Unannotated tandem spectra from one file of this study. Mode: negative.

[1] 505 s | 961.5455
863.5707=9999
96.9604=3859
283.2642=3725
241.0118=2688
281.2489=2673
581.3038=602
94.0560=575
540.5615=550
432.5130=549
106.0050=475
377.9036=460

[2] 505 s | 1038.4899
96.9697=9999
78.9588=3012
194.9468=1527
640.7267=1055
176.9364=994
906.9128=956
709.9404=902
684.5833=878
234.9048=793
545.3301=742
221.2233=729

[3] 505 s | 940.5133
96.9697=9999
303.2333=2352
722.5125=1324
194.9464=914
78.9589=826
538.1116=787
176.9368=673
345.1287=660
215.7888=564
281.6950=548
84.1031=497

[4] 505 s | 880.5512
96.9696=9999
78.9588=3257
72.9957=630
82.9176=628
355.1148=568

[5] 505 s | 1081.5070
863.5704=9999
283.2648=1688
281.2483=1344
241.0123=1293
864.5874=693
419.2576=438
863.4108=391
581.3077=352
579.2972=351
223.0018=343

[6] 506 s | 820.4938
303.2334=9999
722.5173=2595
436.2837=2069
418.2735=509
304.2383=498
140.0118=438
555.0690=381

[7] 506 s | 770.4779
253.2177=9999
672.5023=2634
281.2489=2389
227.2017=2130
436.2839=420

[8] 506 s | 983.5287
863.5690=9999
283.2643=3396
281.2489=3015
241.0117=2568
419.2575=1230
152.9968=685
581.3102=589
223.0018=511
78.9586=474
192.0345=419
809.7886=392
96.9696=386
151.0450=367
705.5472=349
257.9997=346
500.5286=307
75.0090=303

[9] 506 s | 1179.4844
863.5705=9999
241.0121=942
283.2650=671
798.0829=584
281.2465=568
164.1779=565
233.7981=517
304.2701=516
297.3264=515
931.9966=513
273.2464=475

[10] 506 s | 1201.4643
863.5713=9999
283.2650=799
241.0122=762
281.2491=546
1198.3804=527
400.9050=514
620.7036=467
215.7758=454

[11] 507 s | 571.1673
473.1902=9999
491.2018=468
474.1954=458
78.9590=434
408.5031=410
367.6967=386
537.1021=380
372.2806=361
119.8779=360
390.9731=346
83.9688=308

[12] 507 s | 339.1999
339.2002=9999
70.9957=218
64.0253=207

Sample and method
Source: Homo sapiens
MS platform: Thermo Q Exactive Orbitrap
Study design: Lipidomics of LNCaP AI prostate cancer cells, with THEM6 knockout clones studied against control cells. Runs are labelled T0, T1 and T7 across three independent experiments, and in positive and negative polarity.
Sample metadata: method: negative polarity, reversed-phase C18; extract: butanol-methanol (1:1); strain: LNCaP AI; material: LNCaP AI cells; chromatography: Reversed phase; Acquity CSH C18 (100 x 2.1mm, 1.7um)
Project: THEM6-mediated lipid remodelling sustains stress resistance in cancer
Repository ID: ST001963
